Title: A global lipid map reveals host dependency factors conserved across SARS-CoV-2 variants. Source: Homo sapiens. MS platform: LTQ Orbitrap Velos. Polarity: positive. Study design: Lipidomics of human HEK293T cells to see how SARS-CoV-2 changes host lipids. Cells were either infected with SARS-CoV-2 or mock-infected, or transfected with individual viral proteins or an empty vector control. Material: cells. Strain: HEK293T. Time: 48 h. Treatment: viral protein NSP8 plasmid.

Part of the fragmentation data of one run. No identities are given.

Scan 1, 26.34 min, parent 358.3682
{"ions": [[128.1317, 4], [148.1036, 4], [217.2353, 2], [256.0627, 3], [262.9828, 2], [268.2859, 3], [272.2518, 3], [286.1226, 2], [290.1027, 4], [298.0507, 7], [299.3174, 5], [300.9011, 2], [340.3556, 100], [341.2319, 26], [358.3640, 79]]}

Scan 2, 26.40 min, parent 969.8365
{"ions": [[685.0172, 13], [685.6645, 100], [713.7846, 5], [887.7559, 4], [909.9264, 11], [911.9196, 12], [951.3049, 4], [952.0812, 5]]}

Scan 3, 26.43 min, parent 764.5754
{"ions": [[184.0833, 3], [465.4297, 4], [467.5439, 7], [491.5242, 10], [493.5143, 41], [497.6599, 3], [507.4836, 9], [512.3213, 3], [519.4551, 12], [521.4622, 33], [523.5616, 4], [547.5355, 7], [549.5837, 6], [577.5445, 4], [623.5513, 7], [666.5526, 2], [679.5155, 2], [682.5219, 3], [692.2332, 3], [704.7850, 4], [705.6447, 4], [706.6896, 4], [721.6696, 2], [729.1206, 2], [729.7901, 4], [732.8224, 3], [745.5965, 32], [746.6194, 100], [747.6534, 13], [748.6163, 5], [762.2043, 2]]}

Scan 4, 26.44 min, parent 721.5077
{"ions": [[184.0381, 100], [185.1324, 8], [352.2416, 7], [365.4105, 7], [397.2592, 29], [419.0368, 9], [437.1546, 7], [461.5072, 6], [465.3617, 7], [481.4361, 9], [543.4078, 8], [554.6100, 6], [559.4246, 8], [581.2704, 22], [595.4500, 22], [596.3039, 6], [623.7379, 12], [636.3711, 18], [637.6990, 8], [642.7936, 7], [643.8561, 7], [653.1106, 19], [661.4086, 31], [662.2132, 9], [663.5952, 11], [665.4502, 9], [676.0659, 15], [677.7614, 12], [678.5601, 20], [679.8887, 6], [683.6481, 8], [685.5756, 14], [686.8268, 6], [702.7045, 25], [703.7244, 35], [704.6962, 13]]}

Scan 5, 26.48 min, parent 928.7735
{"ions": [[450.2947, 1], [478.5432, 3], [496.4561, 3], [604.5834, 1], [643.7104, 1], [644.7770, 2], [645.7344, 1], [647.0581, 1], [671.7947, 1], [672.6606, 6], [690.5449, 5], [691.2575, 1], [700.7676, 1], [718.6411, 2], [745.8766, 3], [783.0796, 1], [796.6190, 2], [868.7857, 6], [870.6773, 1], [880.9470, 1], [892.9118, 1], [893.6624, 2], [909.9244, 4], [910.8663, 52], [911.7418, 14], [912.6129, 1], [928.7872, 100]]}

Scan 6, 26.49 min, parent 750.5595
{"ions": [[184.1092, 19], [214.0269, 9], [266.2578, 12], [361.2169, 11], [364.3126, 66], [381.2404, 8], [387.3488, 16], [390.3154, 12], [392.1637, 31], [412.1380, 7], [464.9417, 7], [475.3163, 9], [479.5044, 8], [483.3897, 7], [493.7429, 17], [507.5692, 22], [513.5151, 10], [522.4363, 17], [534.3558, 7], [540.6575, 9], [587.3671, 10], [609.6350, 9], [626.5720, 42], [649.8445, 8], [652.5623, 13], [663.5112, 57], [668.7316, 11], [689.6906, 7], [690.6722, 35], [692.4946, 55], [705.1046, 11], [707.4939, 67], [715.7201, 12], [731.5479, 12], [732.7095, 100], [733.6803, 16]]}

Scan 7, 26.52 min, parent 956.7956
{"ions": [[413.1913, 2], [441.2792, 2], [476.6967, 1], [477.3387, 1], [478.2955, 4], [484.2542, 2], [495.3689, 1], [506.2104, 7], [609.5785, 2], [618.5852, 1], [645.8596, 1], [657.5352, 3], [658.6184, 3], [672.7493, 1], [673.8060, 1], [674.4567, 4], [691.3829, 3], [692.5001, 2], [699.4763, 1], [702.5850, 2], [718.7028, 1], [719.7078, 1], [811.2836, 1], [893.8961, 1], [896.5935, 4], [898.1142, 2], [898.9457, 2], [910.7721, 4], [913.3199, 1], [913.9300, 3], [920.9267, 1], [921.9064, 1], [938.0443, 3], [938.7880, 9], [939.8957, 1], [956.7856, 100]]}

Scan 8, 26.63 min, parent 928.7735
{"ions": [[323.3243, 4], [476.2842, 5], [478.4775, 6], [496.5884, 4], [504.3967, 15], [522.5615, 9], [524.5807, 3], [632.9443, 3], [643.9708, 5], [644.6745, 4], [645.6262, 4], [646.6409, 12], [655.8102, 3], [664.6716, 30], [672.6950, 8], [675.6292, 5], [690.5938, 9], [700.7191, 3], [718.8569, 15], [745.8091, 6], [796.7938, 4], [868.7549, 12], [869.8525, 16], [870.9362, 4], [872.8391, 3], [882.6538, 3], [888.1343, 3], [891.3883, 2], [893.7285, 3], [894.8684, 4], [896.0781, 3], [898.9367, 3], [910.8013, 100], [911.8348, 23], [912.6051, 6], [913.7000, 5]]}

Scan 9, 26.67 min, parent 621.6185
{"ions": [[113.1508, 14], [127.0516, 17], [141.1057, 32], [155.2000, 45], [165.0454, 7], [169.1790, 38], [179.1733, 7], [183.1564, 32], [197.1376, 15], [207.0934, 6], [211.1543, 15], [225.1761, 33], [239.2404, 17], [253.0854, 22], [263.2934, 35], [281.1808, 100], [291.3360, 23], [295.3276, 9], [297.2544, 14], [305.3650, 8], [309.2028, 64], [313.2928, 13], [322.3947, 24], [323.3019, 14], [338.3988, 67], [341.3885, 12], [347.2760, 23], [353.3510, 29], [365.4029, 17], [381.3528, 56], [551.5181, 12], [552.7092, 7], [602.6837, 10], [603.6620, 64], [604.5914, 13], [621.6240, 53]]}

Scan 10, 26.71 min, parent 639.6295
{"ions": [[269.0161, 4], [281.2028, 3], [283.2695, 24], [312.3373, 14], [325.3495, 6], [327.3135, 5], [330.3900, 6], [338.3598, 6], [339.4052, 4], [340.3781, 19], [354.3085, 7], [358.3880, 9], [369.3482, 3], [381.4616, 6], [382.2918, 4], [387.1617, 5], [397.4483, 7], [427.4388, 3], [457.3811, 4], [465.4016, 5], [466.4624, 3], [480.0586, 3], [492.0942, 5], [498.0979, 4], [523.3546, 7], [554.6024, 7], [555.2288, 3], [571.7170, 4], [579.4124, 11], [580.5649, 7], [581.4097, 7], [596.6351, 3], [604.7222, 5], [620.6666, 7], [621.7054, 100], [622.6808, 14]]}

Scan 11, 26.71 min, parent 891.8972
{"ions": [[268.3004, 7], [338.3059, 16], [341.3531, 100], [605.5989, 74], [891.9006, 4]]}

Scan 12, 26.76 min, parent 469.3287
{"ions": [[102.0732, 2], [123.0803, 3], [137.1097, 2], [155.0655, 4], [170.9637, 4], [197.0688, 3], [212.1879, 3], [239.2779, 3], [283.3069, 3], [307.1645, 3], [327.3582, 4], [329.1567, 100], [341.3841, 2], [351.2264, 2], [380.4380, 5], [387.1558, 6], [409.3727, 11], [411.1949, 8], [451.3806, 10], [452.3280, 8]]}

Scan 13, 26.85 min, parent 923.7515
{"ions": [[319.3682, 5], [399.3878, 5], [446.2246, 5], [465.3677, 11], [523.7101, 4], [555.2781, 5], [579.6117, 5], [600.7097, 6], [627.6509, 4], [631.5943, 4], [637.6434, 11], [639.6333, 7], [641.4878, 29], [667.7709, 5], [671.3663, 7], [696.0217, 4], [718.6312, 4], [740.8520, 17], [783.0309, 11], [783.8228, 5], [788.7774, 8], [797.9601, 6], [800.9500, 14], [821.7068, 9], [836.8209, 4], [838.7015, 6], [851.9885, 7], [862.8611, 7], [863.9421, 32], [864.8704, 100], [865.7896, 35], [879.8962, 7], [900.7048, 6], [905.9564, 41], [906.7628, 6], [922.1175, 5]]}

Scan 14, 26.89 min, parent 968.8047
{"ions": [[490.4233, 13], [522.5318, 35], [592.5925, 13], [671.1729, 14], [686.6949, 24], [700.7711, 26], [704.5347, 100], [713.8929, 13], [717.2352, 13], [718.7402, 86], [730.7205, 13], [732.7833, 37], [776.0182, 12], [785.9435, 74], [856.0702, 14], [860.3447, 15], [866.7769, 12], [881.1412, 37], [881.8536, 19], [883.8121, 30], [886.7560, 20], [897.4823, 13], [905.1068, 13], [908.7838, 74], [909.7471, 72], [910.4533, 52], [911.1321, 28], [916.6955, 13], [921.8394, 19], [925.0427, 17], [925.9835, 14], [931.7137, 13], [938.9050, 13], [950.1390, 52], [951.0071, 80], [952.0482, 15]]}

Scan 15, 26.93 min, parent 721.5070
{"ions": [[184.1441, 87], [185.1601, 14], [289.2644, 8], [309.2797, 10], [347.3781, 8], [352.3818, 10], [381.4146, 9], [383.4482, 12], [387.3348, 16], [397.3880, 67], [426.3862, 11], [437.3676, 9], [455.3936, 13], [465.4131, 15], [483.3969, 13], [553.5452, 14], [579.2976, 18], [580.6371, 12], [582.9287, 13], [587.0409, 8], [597.6320, 19], [603.3937, 10], [609.7018, 9], [623.7518, 24], [636.5099, 14], [639.5039, 37], [647.4957, 9], [660.4605, 9], [661.4307, 8], [663.7419, 25], [666.1683, 10], [685.7595, 14], [693.7037, 9], [703.0180, 57], [703.8791, 100], [704.7416, 19]]}

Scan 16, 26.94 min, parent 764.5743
{"ions": [[184.0826, 5], [268.3163, 4], [378.3676, 5], [379.7513, 6], [380.4221, 5], [421.4587, 4], [481.3483, 4], [493.4338, 13], [497.4750, 11], [507.5726, 6], [518.5386, 3], [521.5095, 7], [533.4803, 4], [575.7001, 4], [579.5453, 4], [592.6422, 3], [605.7040, 4], [623.6437, 18], [663.4395, 7], [673.4071, 4], [674.5693, 3], [681.7485, 9], [695.7125, 3], [705.5483, 10], [706.6054, 9], [718.7480, 3], [719.7938, 4], [721.0687, 4], [721.7407, 4], [729.8609, 4], [733.5448, 5], [746.0764, 33], [746.7160, 84], [747.6956, 7], [748.6329, 4], [764.5717, 100]]}

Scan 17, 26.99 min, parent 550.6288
{"ions": [[549.5232, 2], [550.4689, 1], [550.5430, 5], [550.6293, 100]]}

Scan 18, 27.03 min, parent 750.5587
{"ions": [[184.0899, 33], [300.3133, 13], [329.0170, 13], [364.4017, 40], [386.7389, 14], [387.4290, 13], [390.3176, 44], [442.4609, 19], [495.5632, 24], [507.3934, 18], [568.6260, 12], [596.5569, 12], [603.6364, 18], [608.8809, 13], [609.5833, 26], [626.7512, 65], [649.5987, 12], [652.7565, 15], [663.5440, 71], [664.9224, 20], [665.6503, 14], [668.7723, 19], [690.1007, 25], [691.2407, 23], [692.5853, 56], [694.0296, 16], [706.9249, 34], [707.6626, 100], [708.4733, 13], [714.8081, 13], [715.6495, 15], [718.7381, 21], [722.1733, 17], [731.9131, 29], [732.7443, 68], [733.7255, 12]]}

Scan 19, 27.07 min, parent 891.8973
{"ions": [[268.3006, 6], [338.3061, 13], [341.3534, 100], [605.5994, 71], [891.8989, 4]]}

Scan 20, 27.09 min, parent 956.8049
{"ions": [[203.0704, 5], [322.3377, 4], [450.3039, 4], [478.4019, 34], [496.3847, 11], [510.4602, 5], [523.9904, 4], [598.6923, 4], [613.6533, 13], [644.7285, 5], [655.6538, 6], [657.5054, 41], [658.6227, 27], [672.6912, 12], [674.5009, 6], [692.5864, 6], [699.7845, 4], [700.6440, 38], [718.6289, 100], [773.8169, 9], [796.8148, 8], [806.3299, 6], [832.9459, 9], [842.4902, 7], [849.3645, 5], [867.7594, 5], [882.8903, 5], [896.4111, 19], [897.2236, 15], [898.4023, 4], [901.4626, 4], [910.7933, 22], [911.6711, 5], [915.2530, 7], [938.5887, 42], [939.5283, 8]]}

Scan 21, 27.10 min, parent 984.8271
{"ions": [[124.9998, 3], [184.0735, 100], [185.0771, 18], [186.0780, 5]]}

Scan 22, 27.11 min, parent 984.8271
{"ions": [[478.4656, 1], [505.3340, 1], [506.3268, 2], [523.5472, 1], [637.5614, 1], [702.5952, 1], [719.7954, 1], [720.7005, 2], [731.3840, 1], [732.5473, 1], [924.7210, 1], [938.9115, 2], [941.7286, 1], [965.9949, 1], [966.9007, 2], [967.7584, 1], [984.8275, 100]]}

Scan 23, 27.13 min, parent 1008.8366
{"ions": [[504.3995, 3], [522.4404, 3], [724.5225, 3], [726.5665, 4], [744.6570, 11], [772.7144, 6], [803.9554, 3], [823.7920, 15], [824.9499, 10], [825.8376, 23], [826.6326, 2], [866.8377, 2], [920.0803, 6], [921.1681, 7], [926.6683, 10], [947.7006, 10], [948.8224, 93], [949.8343, 100], [950.9331, 11], [962.8091, 3], [978.2886, 4], [989.9815, 7], [990.9382, 6], [991.7428, 4]]}

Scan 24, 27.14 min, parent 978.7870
{"ions": [[146.9821, 100], [441.2372, 3], [461.4741, 3], [663.4703, 2], [773.7393, 41], [795.7215, 69], [919.7136, 25], [978.7922, 18]]}

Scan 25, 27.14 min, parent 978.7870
{"ions": [[773.7889, 2], [795.7762, 30], [918.4320, 3], [919.6744, 100], [920.3182, 94]]}

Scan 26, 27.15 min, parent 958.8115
{"ions": [[341.4075, 6], [441.2895, 6], [479.4653, 15], [493.3510, 4], [497.5310, 5], [506.3434, 15], [550.4293, 6], [578.5327, 4], [607.5955, 5], [621.3764, 4], [659.3770, 5], [671.7002, 6], [673.6930, 5], [674.6990, 14], [701.7394, 4], [702.6721, 12], [706.4376, 5], [719.6874, 11], [720.6254, 11], [758.7192, 7], [775.8245, 7], [800.6422, 5], [808.3271, 4], [835.0042, 9], [868.6381, 17], [898.7612, 8], [899.6837, 11], [900.8932, 18], [911.9810, 6], [912.8841, 12], [916.4932, 5], [939.9918, 25], [940.7739, 100], [941.7341, 51], [942.6743, 5], [949.8228, 6]]}

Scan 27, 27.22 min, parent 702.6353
{"ions": [[179.0151, 4], [267.0182, 5], [311.3266, 6], [320.3395, 4], [339.3819, 20], [340.1498, 4], [364.2980, 79], [374.3133, 5], [377.4520, 4], [378.1094, 4], [392.3412, 9], [402.4075, 5], [419.3858, 5], [420.4770, 12], [423.2401, 4], [431.2699, 5], [432.4149, 9], [460.3572, 4], [461.4763, 6], [503.3801, 13], [529.3276, 4], [534.2770, 6], [548.4427, 4], [576.0232, 4], [618.7194, 4], [631.8242, 4], [642.4113, 10], [643.5997, 11], [644.5740, 5], [656.6493, 7], [658.5881, 10], [666.6878, 4], [667.4460, 6], [683.7885, 16], [684.7172, 100], [685.6373, 60]]}

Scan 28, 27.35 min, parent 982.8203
{"ions": [[311.2097, 23], [313.2969, 25], [476.4949, 19], [504.4075, 74], [522.4211, 25], [597.5983, 16], [700.7162, 16], [718.6779, 51], [726.6118, 42], [728.7173, 55], [731.4622, 30], [746.6471, 100], [798.9648, 52], [799.8777, 70], [848.5742, 18], [885.9438, 26], [894.7442, 18], [897.5905, 20], [909.1229, 18], [920.9799, 15], [921.7682, 24], [923.0443, 96], [923.9589, 28], [924.7661, 80], [938.7089, 23], [950.8668, 23], [952.5109, 22], [953.8301, 39], [964.1327, 58], [965.0099, 82], [965.8614, 25], [967.9374, 16]]}

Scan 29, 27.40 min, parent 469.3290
{"ions": [[161.1697, 2], [191.2173, 2], [211.2181, 3], [307.2611, 2], [329.3476, 100], [343.3375, 4], [387.2824, 8], [408.6692, 5], [409.4324, 7], [411.3296, 12], [441.2194, 3], [451.4622, 14], [452.4865, 9]]}

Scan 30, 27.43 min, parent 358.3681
{"ions": [[202.1861, 9], [213.0115, 3], [218.0942, 3], [226.2328, 6], [255.1332, 5], [284.3047, 6], [291.1508, 7], [339.4009, 79], [341.3759, 23], [358.3734, 100]]}

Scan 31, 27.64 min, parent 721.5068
{"ions": [[184.0684, 100], [185.0144, 24], [339.3463, 16], [340.2686, 9], [355.2469, 16], [367.3281, 14], [373.7687, 12], [382.4437, 12], [397.2790, 39], [415.4520, 23], [437.2873, 11], [494.1365, 10], [535.4489, 10], [554.5257, 19], [555.1695, 9], [581.1427, 12], [589.5384, 10], [593.4178, 13], [595.5519, 27], [597.5778, 21], [601.6201, 11], [605.1506, 16], [623.6718, 14], [636.5179, 27], [660.7423, 32], [661.7152, 33], [663.4569, 20], [673.5096, 9], [675.5633, 10], [677.5342, 10], [685.6662, 16], [689.8699, 17], [692.5704, 18], [702.8864, 48], [703.7896, 63], [704.7797, 21]]}

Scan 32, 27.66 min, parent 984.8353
{"ions": [[478.3848, 2], [700.6272, 1], [701.6392, 1], [728.7280, 2], [731.6065, 3], [732.6769, 2], [733.7053, 1], [746.6700, 4], [801.7195, 1], [924.8843, 1], [955.3308, 1], [965.9240, 1], [966.9283, 2], [967.7677, 1], [984.8339, 100]]}

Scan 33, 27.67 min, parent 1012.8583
{"ions": [[394.2738, 1], [464.7026, 1], [504.4946, 1], [505.3513, 2], [506.4278, 3], [671.5906, 1], [674.8766, 1], [728.7343, 1], [729.6558, 1], [730.5469, 1], [731.7274, 1], [746.9119, 1], [747.7304, 5], [748.6733, 6], [755.6874, 1], [758.9452, 1], [760.3891, 1], [764.6479, 1], [827.8815, 2], [828.8055, 2], [829.8386, 3], [853.7719, 1], [883.2388, 1], [888.8607, 1], [929.5860, 1], [952.3273, 1], [952.9537, 2], [954.0980, 2], [954.7778, 3], [969.0587, 1], [969.7638, 4], [980.0624, 1], [993.8414, 7], [995.0248, 6], [995.8466, 1], [1012.8687, 100]]}

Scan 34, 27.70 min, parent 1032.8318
{"ions": [[146.9819, 100], [467.2532, 6], [489.5010, 4], [827.7856, 41], [849.7671, 82], [973.7596, 30], [1032.8353, 14]]}

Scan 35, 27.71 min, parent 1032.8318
{"ions": [[849.8998, 28], [973.7921, 100], [974.5051, 50], [1000.0189, 2]]}

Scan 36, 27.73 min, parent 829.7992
{"ions": [[95.0857, 7], [109.1014, 5], [111.1172, 2], [121.1014, 2], [123.1170, 3], [135.1171, 2], [225.2218, 12], [254.2865, 2], [272.2970, 8], [299.2588, 3], [523.4731, 41], [570.5484, 100]]}

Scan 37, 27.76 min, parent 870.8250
{"ions": [[250.2200, 10], [272.2311, 11], [293.3165, 24], [357.4070, 24], [430.2836, 29], [507.7556, 45], [509.9241, 45], [535.4919, 11], [551.6348, 47], [566.2468, 13], [573.5029, 44], [575.7344, 30], [577.7920, 12], [578.7885, 22], [582.7632, 38], [587.3424, 25], [605.2978, 14], [613.5647, 64], [620.8578, 5], [628.7334, 4], [632.9214, 20], [671.5115, 47], [802.2136, 11], [810.3923, 70], [811.0333, 35], [825.8857, 42], [852.9137, 100], [853.8627, 49]]}

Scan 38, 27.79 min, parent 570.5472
{"ions": [[121.1209, 5], [123.0868, 6], [135.0600, 11], [137.1366, 5], [149.1033, 8], [150.1497, 2], [151.1198, 4], [153.1035, 3], [163.1129, 4], [172.1884, 5], [207.2498, 4], [225.1673, 48], [254.2956, 26], [271.3336, 10], [272.2852, 100], [283.2606, 2], [299.2612, 12], [327.3419, 2], [328.3268, 14], [496.5542, 10], [514.5346, 2]]}

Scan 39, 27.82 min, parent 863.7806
{"ions": [[311.3519, 8], [341.3829, 46], [399.4454, 6], [447.3718, 34], [523.5643, 15], [535.5382, 4], [538.7700, 9], [549.7008, 6], [561.7010, 5], [563.5927, 35], [564.6119, 100], [566.6210, 9], [569.6360, 5], [575.6282, 14], [576.7359, 35], [577.6946, 56], [578.6549, 8], [581.6604, 16], [590.9951, 12], [591.7395, 10], [592.6607, 21], [594.6462, 8], [603.6667, 12], [604.7867, 15], [607.6451, 23], [609.7681, 7], [733.6508, 7], [777.7950, 4], [789.0827, 6], [803.8612, 24], [804.8784, 12], [805.8689, 16], [827.8582, 14], [846.0147, 14], [847.0322, 12], [863.7748, 51]]}

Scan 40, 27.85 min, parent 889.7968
{"ions": [[95.0488, 31], [98.8628, 30], [111.0437, 19], [178.8638, 12], [184.0726, 35], [268.2245, 12], [291.7174, 13], [300.7961, 12], [310.8922, 12], [324.0371, 23], [328.8705, 13], [339.3353, 15], [341.3519, 29], [457.9626, 13], [516.7139, 14], [603.5804, 32], [633.5474, 100]]}
